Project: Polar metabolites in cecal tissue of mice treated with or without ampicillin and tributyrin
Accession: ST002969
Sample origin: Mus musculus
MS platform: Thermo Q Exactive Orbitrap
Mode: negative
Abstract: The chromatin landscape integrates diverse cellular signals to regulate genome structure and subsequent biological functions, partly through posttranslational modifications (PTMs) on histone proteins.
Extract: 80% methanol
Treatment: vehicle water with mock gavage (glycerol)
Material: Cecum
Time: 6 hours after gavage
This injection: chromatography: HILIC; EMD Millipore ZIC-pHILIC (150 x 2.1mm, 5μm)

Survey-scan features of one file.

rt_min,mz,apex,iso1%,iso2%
6.35,184.063,4.2e4,-,-
6.35,80.026,4.1e4,-,-
6.35,190.073,4.1e4,-,-
6.35,117.020,3.8e4,-,-
6.35,233.012,3.7e4,-,-
6.35,160.063,3.5e4,-,-
6.35,551.269,1.1e5,37,-
6.35,630.307,4.2e4,35,-
6.38,57.976,3.0e5,-,-
6.38,128.035,1.2e5,-,-
6.38,61.008,1.2e5,-,-
6.38,85.066,6.1e4,-,-
6.38,138.031,4.9e4,-,-
6.38,220.018,4.3e4,-,-
6.38,591.320,1.4e5,38,-
6.38,445.237,3.4e4,34,-
6.41,194.013,3.6e5,10,-
6.41,143.046,3.9e4,-,-
6.42,475.268,6.4e4,-,-
6.44,142.051,3.8e4,-,-
6.45,567.300,3.7e5,36,7
6.45,618.369,1.2e5,38,9
6.45,530.280,1.2e5,28,-
6.47,190.054,1.6e5,-,-
6.47,61.009,1.4e5,-,-
6.47,283.146,6.3e4,-,-
6.47,166.082,3.8e4,-,-
6.47,288.619,3.5e4,-,-
6.48,608.020,5.1e4,16,40
6.50,247.119,8.2e4,-,-
6.51,465.322,1.9e5,31,5
6.51,491.242,4.6e4,-,-
6.54,473.146,1.2e5,26,7
6.54,606.023,5.3e4,26,-
6.54,546.286,5.0e4,24,-
6.57,329.233,1.2e5,-,-
6.57,122.000,3.4e4,-,-
6.60,93.009,6.1e4,-,-
6.63,118.059,5.8e4,-,-
6.63,60.979,4.0e4,-,-
6.64,638.428,4.0e4,41,-
6.66,131.037,1.3e5,-,-
6.66,150.067,9.2e4,-,-
6.67,553.303,7.8e4,33,-
6.67,485.222,5.7e4,24,-
6.67,485.291,5.2e4,-,-
6.69,60.931,4.5e4,-,-
6.69,61.054,3.6e4,-,-
6.69,287.089,3.5e4,-,-
6.73,234.044,3.4e4,-,-
6.76,285.171,3.1e5,17,-
6.76,178.051,1.8e5,-,-
6.82,61.008,9.8e4,-,-
6.83,465.145,7.3e4,22,-
6.86,101.025,1.8e5,-,-
6.86,469.281,3.6e4,27,-
6.89,170.021,2.4e5,-,-
6.89,61.008,1.5e5,-,-
6.89,119.017,1.2e5,-,-
6.89,381.228,5.3e4,-,-
6.89,233.067,3.5e4,-,-
6.92,80.965,2.5e5,-,-
6.92,186.114,1.7e5,-,-
6.92,279.127,6.0e4,-,-
6.95,65.998,3.4e5,-,-
6.95,134.036,2.7e5,-,-
6.95,66.010,2.7e5,-,-
6.95,131.036,2.6e5,-,-
6.95,99.020,2.1e5,-,-
6.95,122.036,2.0e5,-,-
6.95,159.068,1.9e5,-,-
6.95,69.009,1.9e5,-,-
6.95,150.067,1.7e5,-,-
6.95,163.063,1.5e5,-,-
6.95,96.057,1.3e5,-,-
6.95,93.009,1.3e5,-,-
6.95,162.067,9.9e4,-,-
6.95,94.005,9.0e4,-,-
6.95,198.078,8.5e4,-,-
6.95,177.078,8.4e4,-,-
6.95,104.026,8.2e4,-,-
6.95,84.020,7.5e4,-,-
6.95,162.079,7.0e4,-,-
6.95,107.038,6.8e4,-,-
6.95,140.047,6.6e4,-,-
6.95,97.005,6.4e4,-,-
6.95,135.068,6.4e4,-,-
6.95,94.041,6.2e4,-,-
6.95,146.036,6.2e4,-,-
6.95,160.052,6.0e4,-,-
6.95,160.063,5.9e4,-,-
6.95,187.062,5.5e4,-,-
6.95,190.073,5.3e4,-,-
6.95,174.079,5.1e4,-,-
6.95,185.083,4.7e4,-,-
6.95,124.040,4.3e4,-,-
6.95,117.020,4.2e4,-,-
6.95,202.073,4.1e4,-,-
6.95,183.067,4.0e4,-,-
6.95,127.040,4.0e4,-,-
